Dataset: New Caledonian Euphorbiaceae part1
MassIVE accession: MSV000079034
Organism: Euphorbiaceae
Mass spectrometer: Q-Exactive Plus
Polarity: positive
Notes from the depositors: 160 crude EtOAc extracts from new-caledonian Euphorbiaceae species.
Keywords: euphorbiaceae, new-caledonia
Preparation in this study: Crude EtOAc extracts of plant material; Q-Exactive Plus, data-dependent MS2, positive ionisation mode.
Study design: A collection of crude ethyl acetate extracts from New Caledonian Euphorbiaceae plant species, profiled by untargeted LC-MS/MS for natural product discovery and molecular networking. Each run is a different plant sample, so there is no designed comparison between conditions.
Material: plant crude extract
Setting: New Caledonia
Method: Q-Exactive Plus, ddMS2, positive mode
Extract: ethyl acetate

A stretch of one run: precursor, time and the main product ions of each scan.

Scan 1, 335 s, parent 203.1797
203.1799 / 999, 147.1171 / 682, 95.0861 / 550, 109.1016 / 460, 133.1015 / 444
119.0859 / 440, 107.0860 / 320, 105.0704 / 265, 161.1329 / 257, 81.0705 / 250
123.1173 / 203, 121.1016 / 198, 93.0705 / 133, 69.0706 / 104, 175.1487 / 91
67.0550 / 69, 135.1169 / 54, 84.9603 / 50, 55.0551 / 49, 91.0546 / 49
64.0751 / 46, 148.1203 / 44

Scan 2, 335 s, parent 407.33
187.1484 / 999, 95.0861 / 584, 107.0860 / 537, 119.0860 / 451, 201.1640 / 450
121.1016 / 432, 145.1014 / 414, 109.1017 / 407, 173.1328 / 352, 213.1641 / 349
159.1171 / 319, 81.0705 / 315, 175.1486 / 306, 133.1014 / 298, 189.1642 / 282
149.1327 / 276, 407.3317 / 252, 205.1591 / 250, 105.0703 / 249, 93.0705 / 248
147.1171 / 237, 135.1170 / 237

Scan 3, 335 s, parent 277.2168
121.1016 / 999, 135.1171 / 559, 93.0705 / 558, 107.0861 / 373, 67.0550 / 372
81.0705 / 360, 79.0549 / 322, 95.0861 / 279, 277.2168 / 246, 149.1328 / 150
69.0706 / 113, 133.1015 / 109, 109.1017 / 108, 91.0549 / 101, 83.0861 / 95
147.1171 / 89, 119.0860 / 81, 105.0704 / 74, 122.1049 / 71, 55.0550 / 71
159.1169 / 60, 161.1326 / 56

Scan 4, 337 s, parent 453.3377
95.0861 / 999, 201.1641 / 963, 107.0861 / 784, 187.1484 / 779, 159.1171 / 726
189.1641 / 720, 119.0859 / 713, 121.1017 / 705, 145.1015 / 646, 133.1015 / 607
109.1018 / 577, 215.1799 / 577, 135.1171 / 511, 161.1329 / 490, 175.1484 / 472
147.1171 / 461, 173.1329 / 456, 81.0705 / 363, 105.0704 / 356, 213.1647 / 354
149.1328 / 344, 203.1798 / 338

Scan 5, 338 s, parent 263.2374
81.0705 / 999, 95.0861 / 989, 67.0550 / 657, 109.1016 / 647, 123.1171 / 263
121.1016 / 250, 245.2266 / 248, 263.2372 / 246, 93.0704 / 208, 69.0706 / 201
133.1014 / 190, 83.0861 / 185, 161.1328 / 173, 107.0860 / 172, 57.0706 / 170
147.1171 / 170, 119.0860 / 163, 135.1171 / 154, 79.0549 / 132, 149.1328 / 126
71.0862 / 124, 91.0548 / 119

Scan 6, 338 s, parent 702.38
539.3199 / 999, 702.3762 / 639, 540.3234 / 546, 541.3260 / 76, 347.0952 / 54

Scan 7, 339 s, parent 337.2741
95.0860 / 999, 81.0705 / 936, 67.0550 / 684, 109.1015 / 528, 69.0706 / 473
83.0861 / 386, 57.0343 / 321, 123.1172 / 306, 55.0550 / 270, 93.0704 / 234
97.1017 / 217, 121.1015 / 215, 81.0192 / 152, 107.0860 / 148, 79.0549 / 142
133.1013 / 139, 337.2752 / 114, 263.2371 / 103, 147.1168 / 101, 57.0706 / 100
149.1326 / 97, 135.1169 / 94

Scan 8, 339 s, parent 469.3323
469.3369 / 999, 189.1640 / 956, 187.1484 / 714, 423.3286 / 708, 175.1482 / 527
107.0860 / 509, 121.1015 / 509, 119.0859 / 494, 133.1014 / 466, 95.0859 / 429
147.1172 / 385, 205.1587 / 376, 109.1017 / 359, 135.1169 / 344, 161.1324 / 327
173.1324 / 327, 217.1587 / 324, 201.1637 / 310, 159.1171 / 306, 213.1634 / 299
149.1328 / 260, 145.1010 / 258

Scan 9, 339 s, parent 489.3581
443.3526 / 999, 205.1589 / 447, 201.1639 / 419, 187.1484 / 281, 444.3554 / 246
347.2581 / 165, 109.1015 / 151, 177.0552 / 144, 373.2740 / 143, 163.1483 / 138
147.1172 / 135, 133.1014 / 135, 177.1639 / 131, 121.1015 / 125, 189.1639 / 124
175.1485 / 123, 95.0861 / 122, 119.0859 / 117, 159.1169 / 116, 425.3433 / 109
203.1802 / 105, 149.1326 / 94

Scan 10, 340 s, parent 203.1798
203.1797 / 999, 147.1169 / 700, 95.0860 / 537, 133.1013 / 523, 109.1015 / 494
119.0858 / 415, 105.0703 / 340, 107.0859 / 324, 81.0704 / 296, 161.1327 / 286
121.1014 / 210, 123.1172 / 153, 93.0703 / 132, 175.1484 / 110, 69.0706 / 95
148.1200 / 75, 84.9602 / 72, 67.0549 / 58, 145.1012 / 58, 83.0860 / 55
135.1169 / 54, 91.0546 / 53

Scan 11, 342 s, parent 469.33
469.3337 / 999, 423.3273 / 591, 189.1642 / 490, 119.0860 / 316, 187.1486 / 304
95.0862 / 300, 175.1488 / 297, 233.1544 / 281, 205.1592 / 266, 133.1017 / 259
217.1595 / 245, 121.1017 / 234, 107.0861 / 221, 135.1173 / 194, 201.1641 / 190
145.1015 / 185, 159.1174 / 181, 147.1174 / 180, 405.3175 / 170, 173.1330 / 162
109.1018 / 160, 199.1484 / 159

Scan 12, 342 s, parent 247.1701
133.1016 / 999, 201.1643 / 998, 177.0915 / 415, 119.0861 / 368, 159.1172 / 359
145.1016 / 285, 107.0862 / 250, 173.1331 / 193, 95.0862 / 190, 131.0859 / 175
105.0705 / 154, 147.1173 / 140, 163.0758 / 137, 202.1677 / 136, 93.0705 / 131
203.1798 / 121, 121.1017 / 101, 55.0551 / 100, 161.1328 / 88, 109.1019 / 85
229.1593 / 81, 69.0707 / 70

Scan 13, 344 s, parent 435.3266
201.1640 / 999, 435.3268 / 768, 119.0858 / 700, 95.0860 / 699, 159.1169 / 613
175.1483 / 575, 145.1014 / 569, 133.1013 / 531, 121.1015 / 519, 189.1640 / 516
107.0860 / 501, 187.1483 / 398, 389.3204 / 391, 161.1325 / 383, 147.1170 / 373
199.1484 / 325, 149.1326 / 320, 173.1325 / 319, 135.1171 / 310, 215.1794 / 283
213.1639 / 281, 109.1017 / 279

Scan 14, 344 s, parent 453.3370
95.0859 / 999, 201.1640 / 904, 189.1640 / 803, 187.1483 / 624, 119.0858 / 610
145.1013 / 559, 107.0858 / 555, 175.1482 / 553, 121.1014 / 549, 159.1168 / 499
109.1014 / 495, 133.1013 / 483, 81.0705 / 465, 63.9254 / 428, 161.1327 / 400
173.1326 / 393, 123.1170 / 385, 147.1169 / 372, 149.1324 / 371, 135.1169 / 370
453.3371 / 325, 407.3322 / 324

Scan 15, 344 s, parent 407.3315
187.1482 / 999, 95.0860 / 961, 121.1014 / 690, 107.0859 / 672, 119.0858 / 614
189.1639 / 606, 109.1015 / 511, 145.1012 / 475, 133.1013 / 430, 173.1326 / 420
81.0704 / 419, 163.1481 / 413, 149.1325 / 382, 201.1639 / 373, 159.1168 / 372
175.1483 / 368, 407.3329 / 356, 135.1169 / 350, 147.1170 / 330, 105.0703 / 327
213.1639 / 304, 123.1170 / 301

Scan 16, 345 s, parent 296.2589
69.0706 / 999, 81.0705 / 945, 153.1276 / 932, 95.0861 / 879, 67.0549 / 750
93.0704 / 636, 109.1016 / 627, 83.0861 / 625, 121.1015 / 617, 135.1171 / 617
107.0859 / 595, 57.0707 / 569, 55.0550 / 405, 79.0548 / 353, 71.0862 / 353
55.0186 / 282, 97.1017 / 252, 111.0809 / 243, 97.0652 / 223, 123.1172 / 218
133.1015 / 216, 147.1169 / 208

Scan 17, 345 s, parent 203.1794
203.1793 / 999, 147.1167 / 897, 95.0859 / 554, 109.1014 / 395, 133.1012 / 382
105.0701 / 335, 107.0858 / 330, 119.0856 / 326, 121.1013 / 255, 161.1324 / 247
81.0704 / 241, 93.0703 / 123, 69.0705 / 116, 175.1481 / 115, 123.1169 / 91
91.0546 / 73, 148.1198 / 72, 67.0548 / 63, 84.9601 / 44, 135.1168 / 41
55.0549 / 38

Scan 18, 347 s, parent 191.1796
121.1015 / 999, 135.1170 / 969, 191.1797 / 812, 95.0860 / 644, 107.0859 / 576
109.1016 / 558, 93.0704 / 300, 83.0861 / 279, 149.1326 / 237, 69.0706 / 236
97.1017 / 158, 81.0705 / 154, 123.1171 / 127, 55.0550 / 125, 57.0706 / 79
136.1203 / 71, 122.1048 / 70, 79.0548 / 58, 67.0550 / 52, 163.1486 / 50
96.0893 / 41, 173.1325 / 40

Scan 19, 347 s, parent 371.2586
135.0806 / 999, 203.1797 / 333, 95.0860 / 232, 137.0962 / 221, 109.1015 / 199
119.0858 / 127, 107.0859 / 126, 145.1012 / 126, 133.1013 / 117, 60.0451 / 93
147.1169 / 91, 229.1592 / 81, 241.1951 / 70, 136.0839 / 67, 201.1639 / 65
325.2535 / 64, 121.1013 / 63, 81.0704 / 57, 135.1165 / 53, 187.1483 / 52
123.0807 / 48, 161.1327 / 48

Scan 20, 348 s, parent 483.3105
121.1016 / 999, 423.2897 / 821, 465.3008 / 783, 83.0498 / 713, 229.1230 / 607
187.1119 / 519, 441.3014 / 417, 95.0860 / 408, 377.2844 / 401, 161.1325 / 382
159.1167 / 360, 119.0858 / 358, 133.1013 / 349, 175.1483 / 344, 107.0860 / 338
405.2809 / 330, 135.1171 / 327, 171.1174 / 308, 203.1433 / 284, 201.1279 / 280
63.9191 / 279, 105.0703 / 271

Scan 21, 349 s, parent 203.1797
203.1797 / 999, 147.1170 / 926, 133.1014 / 638, 105.0703 / 620, 95.0860 / 478
109.1016 / 387, 119.0859 / 371, 161.1326 / 336, 107.0860 / 250, 81.0705 / 245
121.1015 / 183, 175.1483 / 163, 69.0706 / 112, 93.0704 / 94, 91.0548 / 92
123.1171 / 86, 148.1201 / 79, 67.0548 / 70, 135.1171 / 57, 55.0549 / 55
134.1045 / 53, 64.0211 / 51

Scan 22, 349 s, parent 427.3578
95.0861 / 999, 203.1797 / 895, 121.1016 / 680, 175.1484 / 668, 109.1016 / 617
107.0860 / 579, 189.1641 / 538, 163.1483 / 532, 177.1639 / 523, 135.1170 / 501
147.1170 / 486, 149.1327 / 444, 133.1014 / 430, 161.1326 / 412, 119.0858 / 398
81.0704 / 395, 187.1485 / 366, 190.1714 / 323, 123.1170 / 270, 191.1797 / 270
93.0705 / 237, 105.0703 / 232

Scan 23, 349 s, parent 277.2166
93.0704 / 999, 135.1171 / 745, 107.0860 / 683, 121.1015 / 582, 81.0705 / 562
79.0549 / 488, 95.0861 / 477, 67.0550 / 462, 277.2166 / 443, 71.0863 / 316
69.0706 / 242, 149.1327 / 222, 109.1017 / 221, 133.1015 / 207, 119.0859 / 194
105.0703 / 194, 55.0550 / 187, 83.0862 / 173, 91.0547 / 172, 99.0810 / 149
147.1172 / 145, 151.1119 / 137

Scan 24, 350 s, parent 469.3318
469.3326 / 999, 423.3269 / 473, 189.1641 / 290, 233.1542 / 250, 205.1593 / 199
217.1592 / 177, 175.1486 / 157, 187.1488 / 139, 121.1017 / 135, 424.3301 / 134
135.1173 / 131, 133.1015 / 131, 119.0860 / 126, 95.0861 / 125, 405.3163 / 112
425.3059 / 102, 107.0860 / 96, 451.3224 / 92, 177.1643 / 89, 161.1330 / 87
149.1326 / 86, 163.1483 / 83

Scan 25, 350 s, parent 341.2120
219.1021 / 999, 69.0706 / 642, 341.2118 / 603, 257.1176 / 516, 285.1490 / 397
201.0916 / 215, 165.0549 / 186, 229.0863 / 146, 243.1017 / 143, 109.1016 / 132
203.0706 / 121, 163.0391 / 108, 177.0550 / 103, 189.0554 / 103, 220.1052 / 102
121.1016 / 94, 267.1386 / 91, 95.0861 / 72, 323.2007 / 68, 217.0862 / 61
191.0702 / 56, 258.1209 / 55

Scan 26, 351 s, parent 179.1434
81.0705 / 999, 67.0550 / 879, 95.0861 / 869, 179.1433 / 782, 79.0549 / 619
93.0705 / 509, 97.0654 / 416, 83.0498 / 382, 91.0548 / 373, 119.0859 / 363
133.1015 / 301, 161.1329 / 294, 105.0705 / 274, 55.0550 / 222, 83.0862 / 212
81.0342 / 184, 109.1016 / 180, 69.0706 / 170, 107.0860 / 161, 113.0964 / 117
111.0810 / 115, 121.1016 / 114

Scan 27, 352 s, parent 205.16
175.1486 / 999, 163.1121 / 843, 107.0861 / 807, 121.1016 / 736, 145.1016 / 699
205.1592 / 636, 187.1485 / 615, 95.0862 / 539, 119.0861 / 443, 177.1643 / 384
133.1015 / 366, 148.1205 / 323, 109.1018 / 290, 135.1172 / 276, 69.0706 / 254
147.1173 / 238, 81.0707 / 234, 134.1048 / 232, 93.0706 / 210, 96.0894 / 207
105.0704 / 194, 149.1333 / 186

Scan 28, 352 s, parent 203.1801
203.1796 / 999, 147.1169 / 719, 95.0860 / 556, 133.1013 / 385, 109.1015 / 355
107.0859 / 283, 119.0859 / 282, 161.1326 / 263, 105.0703 / 258, 121.1015 / 227
81.0705 / 205, 93.0704 / 121, 175.1482 / 117, 123.1171 / 92, 69.0706 / 89
63.9189 / 82, 67.0550 / 65, 148.1200 / 65, 91.0546 / 54, 135.1167 / 48
134.1046 / 31, 83.0860 / 30

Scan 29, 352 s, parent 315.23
121.1015 / 999, 187.1483 / 851, 241.1951 / 784, 109.1015 / 528, 173.1327 / 518
185.1329 / 514, 133.1014 / 505, 315.2319 / 480, 199.1484 / 479, 107.0860 / 474
135.1170 / 459, 147.1170 / 455, 171.1170 / 449, 159.1169 / 424, 95.0861 / 386
69.0706 / 384, 119.0858 / 370, 145.1015 / 342, 161.1326 / 341, 201.1639 / 296
242.2003 / 221, 269.2264 / 208

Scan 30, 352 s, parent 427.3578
95.0861 / 999, 109.1016 / 737, 107.0860 / 728, 175.1485 / 648, 121.1016 / 626
203.1797 / 559, 161.1327 / 472, 135.1171 / 451, 149.1327 / 430, 133.1015 / 424
177.1641 / 416, 189.1641 / 393, 147.1171 / 386, 119.0859 / 374, 81.0705 / 371
163.1482 / 346, 123.1172 / 300, 205.1592 / 298, 187.1485 / 265, 105.0703 / 231
159.1171 / 218, 93.0705 / 203

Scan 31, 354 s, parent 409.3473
107.0862 / 999, 205.1593 / 734, 95.0862 / 713, 177.1643 / 706, 121.1017 / 427
109.1018 / 423, 203.1801 / 319, 175.1487 / 313, 149.1329 / 287, 187.1487 / 255
135.1172 / 229, 133.1017 / 221, 81.0706 / 198, 189.1643 / 194, 163.1486 / 189
147.1173 / 179, 119.0860 / 172, 163.1122 / 167, 161.1327 / 133, 79.0550 / 131
93.0705 / 128, 123.1174 / 121

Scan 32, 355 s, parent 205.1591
175.1487 / 999, 163.1123 / 986, 121.1017 / 828, 145.1017 / 740, 205.1595 / 728
107.0862 / 712, 187.1487 / 612, 95.0862 / 418, 119.0861 / 368, 133.1018 / 362
177.1641 / 357, 135.1173 / 254, 69.0707 / 221, 159.1172 / 209, 93.0707 / 198
109.1018 / 193, 149.1331 / 177, 83.0863 / 168, 81.0706 / 162, 131.0858 / 154
176.1519 / 149, 163.1490 / 139

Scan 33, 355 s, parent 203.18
203.1801 / 999, 147.1173 / 639, 133.1017 / 592, 95.0863 / 448, 119.0861 / 337
109.1018 / 306, 105.0705 / 276, 161.1330 / 269, 107.0862 / 243, 81.0707 / 230
121.1018 / 178, 69.0708 / 108, 175.1488 / 89, 93.0705 / 84, 123.1174 / 70
91.0549 / 56, 63.9615 / 54, 148.1206 / 53, 134.1048 / 48, 83.0863 / 45
135.1172 / 41, 67.0550 / 38

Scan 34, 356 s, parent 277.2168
93.0705 / 999, 81.0706 / 676, 107.0860 / 593, 67.0550 / 591, 79.0549 / 524
69.0706 / 492, 81.0342 / 461, 95.0498 / 431, 95.0861 / 412, 277.2169 / 366
121.1016 / 333, 105.0704 / 324, 133.1015 / 319, 135.1171 / 284, 109.1017 / 274
151.1121 / 268, 147.1170 / 259, 55.0551 / 254, 91.0549 / 242, 119.0859 / 240
71.0863 / 192, 165.1278 / 190

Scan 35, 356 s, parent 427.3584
95.0861 / 999, 109.1017 / 779, 107.0861 / 644, 121.1016 / 595, 175.1485 / 509
135.1172 / 506, 161.1328 / 506, 203.1798 / 499, 149.1329 / 448, 147.1172 / 410
189.1641 / 399, 163.1485 / 381, 81.0706 / 379, 205.1591 / 374, 177.1642 / 372
133.1016 / 353, 119.0859 / 352, 187.1484 / 291, 105.0705 / 271, 123.1171 / 264
93.0705 / 236, 159.1173 / 216

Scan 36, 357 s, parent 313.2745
57.0708 / 999, 71.0863 / 812, 85.1019 / 464, 95.0862 / 420, 57.0344 / 333
81.0706 / 247, 109.1017 / 235, 83.0863 / 215, 69.0707 / 179, 67.0550 / 144
313.2787 / 128, 97.1018 / 117, 107.0861 / 104, 55.0551 / 79, 123.1175 / 74
205.1593 / 69, 295.2433 / 65, 89.0604 / 65, 103.0761 / 59

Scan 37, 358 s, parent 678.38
515.3207 / 999, 678.3771 / 593, 516.3243 / 431, 347.0954 / 54, 517.3270 / 46

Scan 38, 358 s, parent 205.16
121.1016 / 999, 149.1327 / 881, 107.0860 / 583, 95.0861 / 502, 135.1171 / 450
109.1016 / 444, 81.0705 / 403, 93.0704 / 340, 69.0706 / 282, 123.1172 / 250
175.1484 / 223, 163.1119 / 202, 83.0862 / 195, 145.1014 / 182, 205.1592 / 156
187.1485 / 132, 163.1484 / 129, 119.0858 / 105, 177.1644 / 96, 97.1018 / 92
133.1014 / 87, 55.0550 / 85

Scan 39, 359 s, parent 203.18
203.1798 / 999, 147.1170 / 667, 133.1014 / 635, 95.0861 / 494, 119.0859 / 374
109.1016 / 357, 105.0704 / 323, 161.1327 / 271, 107.0860 / 254, 81.0705 / 202
121.1015 / 166, 175.1485 / 127, 93.0704 / 97, 69.0706 / 87, 123.1171 / 76
148.1205 / 70, 91.0546 / 65, 67.0549 / 57, 135.1171 / 51, 134.1046 / 51
84.9604 / 48, 83.0862 / 47

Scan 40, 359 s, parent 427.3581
95.0860 / 999, 109.1015 / 765, 107.0858 / 685, 121.1014 / 606, 175.1482 / 593
161.1325 / 528, 203.1796 / 486, 135.1169 / 450, 133.1014 / 416, 149.1325 / 411
81.0704 / 386, 119.0858 / 381, 147.1170 / 359, 163.1483 / 318, 177.1639 / 308
205.1591 / 293, 189.1640 / 287, 93.0704 / 262, 187.1485 / 252, 123.1171 / 250
69.0705 / 245, 105.0702 / 223

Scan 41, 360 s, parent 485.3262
187.1482 / 999, 175.1482 / 613, 119.0857 / 568, 189.1638 / 546, 95.0858 / 543
121.1015 / 510, 249.1480 / 470, 107.0857 / 464, 215.1428 / 456, 201.1634 / 436
173.1327 / 411, 161.1327 / 405, 159.1167 / 399, 133.1013 / 391, 233.1536 / 386
109.1016 / 383, 145.1011 / 379, 203.1432 / 370, 485.3251 / 369, 177.1637 / 367
147.1169 / 352, 217.1587 / 307

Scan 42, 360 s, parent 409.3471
107.0858 / 999, 95.0859 / 820, 177.1638 / 794, 205.1587 / 761, 109.1014 / 436
121.1013 / 431, 203.1794 / 327, 175.1481 / 323, 149.1325 / 312, 135.1168 / 289
187.1481 / 270, 133.1013 / 235, 81.0704 / 218, 189.1637 / 213, 119.0856 / 195
147.1168 / 192, 163.1480 / 186, 93.0703 / 171, 163.1118 / 170, 161.1323 / 157
123.1170 / 141, 79.0547 / 128

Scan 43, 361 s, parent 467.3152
467.3162 / 999, 175.1481 / 296, 203.1430 / 242, 95.0859 / 157, 421.3106 / 147
177.1638 / 146, 119.0857 / 145, 107.0858 / 122, 121.1012 / 112, 173.1322 / 109
109.1014 / 103, 133.1013 / 100, 145.1011 / 96, 187.1478 / 93, 81.0704 / 92
147.1170 / 83, 159.1166 / 80, 163.1481 / 80, 449.3073 / 78, 185.1325 / 76
201.1640 / 75, 161.1322 / 72

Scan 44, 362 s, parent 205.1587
95.0859 / 999, 121.1013 / 839, 149.1325 / 758, 107.0858 / 685, 109.1015 / 579
149.0233 / 495, 135.1169 / 483, 175.1482 / 373, 163.1116 / 357, 93.0703 / 321
81.0704 / 307, 123.1169 / 307, 69.0705 / 300, 205.1589 / 297, 145.1011 / 284
57.0706 / 277, 187.1482 / 265, 119.0857 / 204, 83.0861 / 178, 177.1640 / 156
133.1011 / 147, 163.1482 / 140

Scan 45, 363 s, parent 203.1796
203.1795 / 999, 147.1169 / 778, 95.0859 / 539, 133.1013 / 472, 109.1015 / 450
81.0704 / 351, 107.0859 / 317, 119.0857 / 283, 105.0702 / 275, 161.1326 / 232
121.1013 / 195, 93.0703 / 128, 175.1480 / 110, 123.1171 / 92, 69.0705 / 81
148.1201 / 63, 67.0549 / 51, 135.1171 / 47, 63.9945 / 44, 91.0547 / 41
134.1045 / 40, 83.0860 / 40

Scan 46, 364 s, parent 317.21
317.2091 / 999, 64.0705 / 698, 216.1530 / 287, 64.0741 / 180, 225.1586 / 115
60.0451 / 109, 56.9654 / 78, 270.2334 / 70, 133.1006 / 66, 266.1664 / 66
97.9917 / 61, 64.9319 / 58, 191.1410 / 58, 122.1358 / 56

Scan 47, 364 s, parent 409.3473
107.0859 / 999, 95.0860 / 827, 205.1588 / 764, 177.1638 / 738, 109.1015 / 482
121.1014 / 454, 149.1325 / 369, 203.1796 / 367, 175.1482 / 351, 135.1169 / 267
133.1013 / 262, 81.0704 / 259, 189.1639 / 255, 187.1483 / 239, 119.0857 / 230
147.1168 / 227, 163.1482 / 205, 161.1324 / 194, 93.0703 / 179, 163.1117 / 151
105.0702 / 140, 79.0548 / 136

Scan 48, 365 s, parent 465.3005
187.1482 / 999, 95.0860 / 834, 151.0755 / 720, 215.1432 / 619, 233.1536 / 598
185.1326 / 560, 81.0704 / 520, 119.0857 / 511, 145.1013 / 504, 159.1168 / 455
157.1011 / 455, 107.0859 / 439, 137.0597 / 427, 105.0703 / 402, 133.1012 / 399
147.1169 / 370, 161.1324 / 361, 213.1278 / 347, 171.1169 / 343, 131.0855 / 322
231.1380 / 302, 121.1013 / 288

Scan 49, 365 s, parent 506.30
487.2823 / 999, 488.2857 / 806, 506.2964 / 404, 489.2885 / 127, 257.1135 / 59
256.1429 / 40

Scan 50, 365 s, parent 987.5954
505.2922 / 999, 487.2816 / 672, 506.2955 / 203, 488.2849 / 122

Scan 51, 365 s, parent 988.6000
505.2924 / 999, 487.2818 / 735, 506.2959 / 469, 488.2852 / 301, 507.2985 / 47

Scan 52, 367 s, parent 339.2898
69.0706 / 999, 95.0860 / 812, 83.0861 / 810, 81.0705 / 721, 57.0707 / 492
97.1016 / 488, 109.1015 / 452, 55.0550 / 431, 67.0549 / 425, 57.0343 / 382
121.1014 / 338, 71.0862 / 302, 135.1170 / 220, 93.0704 / 208, 107.0859 / 195
85.1017 / 147, 111.1171 / 135, 123.1171 / 124, 79.0549 / 119, 97.0653 / 106
149.1325 / 98, 191.0014 / 71

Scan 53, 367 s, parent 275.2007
91.0547 / 999, 275.2005 / 842, 133.1013 / 735, 119.0857 / 679, 147.1168 / 582
105.0702 / 553, 95.0860 / 534, 67.0549 / 514, 81.0704 / 475, 145.1012 / 423
131.0856 / 410, 173.1326 / 409, 161.1326 / 369, 107.0859 / 331, 93.0703 / 320
109.1015 / 315, 121.1013 / 279, 215.1793 / 270, 69.0705 / 261, 183.1167 / 258
159.1167 / 258, 117.0701 / 256

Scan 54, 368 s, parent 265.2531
69.0706 / 999, 121.1015 / 894, 83.0862 / 889, 95.0861 / 884, 81.0705 / 783
97.1017 / 700, 135.1171 / 675, 109.1016 / 511, 67.0550 / 510, 55.0550 / 369
107.0860 / 356, 93.0705 / 343, 57.0707 / 343, 149.1326 / 298, 97.0653 / 284
71.0862 / 246, 111.1172 / 238, 265.2527 / 219, 247.2424 / 212, 79.0549 / 210
111.0808 / 194, 123.1171 / 178

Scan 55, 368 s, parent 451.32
451.3224 / 999, 95.0861 / 962, 405.3167 / 566, 133.1014 / 500, 109.1016 / 479
175.1483 / 411, 215.1434 / 409, 189.1640 / 375, 187.1484 / 360, 119.0859 / 340
423.2876 / 326, 121.1016 / 316, 217.1590 / 295, 135.1170 / 274, 107.0860 / 262
433.3115 / 259, 105.0703 / 252, 173.1327 / 248, 145.1016 / 215, 159.1171 / 204
147.1171 / 189, 149.1328 / 187

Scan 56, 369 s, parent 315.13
315.1346 / 999, 300.1110 / 333, 272.0796 / 275, 258.0640 / 204, 287.1031 / 140
285.0878 / 135, 286.0950 / 103, 271.0720 / 86, 283.1086 / 54, 301.1143 / 39
273.0831 / 38, 259.0688 / 28, 284.1155 / 27, 56.9656 / 24, 244.0839 / 19
241.0615 / 18, 97.9919 / 18

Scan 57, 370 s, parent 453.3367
151.0754 / 999, 95.0860 / 751, 187.1481 / 695, 201.1637 / 656, 189.1638 / 651
121.1014 / 492, 107.0859 / 484, 175.1484 / 484, 119.0858 / 477, 109.1015 / 474
215.1795 / 368, 135.1170 / 360, 173.1327 / 355, 145.1012 / 335, 133.1013 / 329
159.1170 / 314, 163.1482 / 299, 147.1171 / 280, 149.1328 / 269, 161.1324 / 267
199.1484 / 264, 93.0704 / 258

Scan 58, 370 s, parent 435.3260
435.3262 / 999, 189.1637 / 944, 201.1637 / 774, 121.1013 / 671, 119.0857 / 635
175.1481 / 500, 95.0859 / 484, 389.3205 / 480, 107.0858 / 440, 133.1012 / 421
147.1168 / 418, 145.1012 / 412, 199.1480 / 302, 135.1169 / 294, 161.1324 / 285
149.1325 / 283, 187.1481 / 272, 173.1325 / 272, 213.1636 / 271, 159.1167 / 260
215.1794 / 249, 81.0704 / 249

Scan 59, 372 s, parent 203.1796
203.1797 / 999, 147.1170 / 525, 95.0860 / 517, 133.1014 / 387, 109.1016 / 379
107.0860 / 307, 119.0859 / 265, 105.0703 / 248, 81.0705 / 239, 121.1015 / 203
161.1327 / 203, 93.0704 / 135, 175.1485 / 130, 123.1171 / 95, 69.0706 / 84
91.0547 / 51, 148.1204 / 44, 67.0549 / 43, 84.9603 / 40, 135.1170 / 37
55.0550 / 31, 83.0862 / 30

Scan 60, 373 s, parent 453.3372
95.0860 / 999, 189.1640 / 860, 187.1481 / 698, 121.1014 / 646, 107.0859 / 643
109.1016 / 622, 119.0858 / 595, 175.1482 / 583, 151.0755 / 559, 201.1639 / 551
135.1170 / 484, 159.1168 / 483, 133.1012 / 475, 81.0704 / 468, 173.1326 / 440
145.1012 / 411, 147.1168 / 394, 215.1793 / 379, 93.0703 / 365, 203.1798 / 354
105.0703 / 352, 149.1327 / 340

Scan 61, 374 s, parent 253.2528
95.0860 / 999, 109.1015 / 657, 81.0704 / 647, 83.0860 / 588, 69.0705 / 414
97.1016 / 353, 55.0550 / 268, 67.0549 / 260, 57.0706 / 226, 123.1170 / 201
71.0497 / 135, 71.0862 / 122, 96.0894 / 72, 137.1326 / 67, 111.1170 / 65
85.1019 / 61, 85.0654 / 58

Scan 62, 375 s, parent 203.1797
203.1794 / 999, 147.1167 / 621, 95.0859 / 516, 133.1011 / 457, 109.1014 / 441
119.0857 / 356, 107.0858 / 318, 105.0701 / 289, 161.1324 / 275, 81.0703 / 235
121.1013 / 202, 93.0704 / 152, 123.1169 / 133, 84.9601 / 112, 175.1482 / 105
69.0705 / 102, 67.0548 / 60, 91.0548 / 54, 135.1168 / 53, 148.1199 / 50
134.1042 / 40, 96.0892 / 35

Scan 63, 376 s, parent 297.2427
183.1380 / 999, 81.0704 / 638, 95.0859 / 638, 67.0549 / 487, 57.0706 / 388
109.1015 / 380, 71.0862 / 378, 69.0705 / 331, 83.0860 / 298, 121.1014 / 272
169.1587 / 228, 97.1015 / 228, 107.0858 / 228, 93.0703 / 226, 135.1170 / 194
63.9948 / 167, 55.0550 / 163, 123.1171 / 132, 79.0547 / 121, 57.0343 / 107
141.1277 / 105, 125.0965 / 99
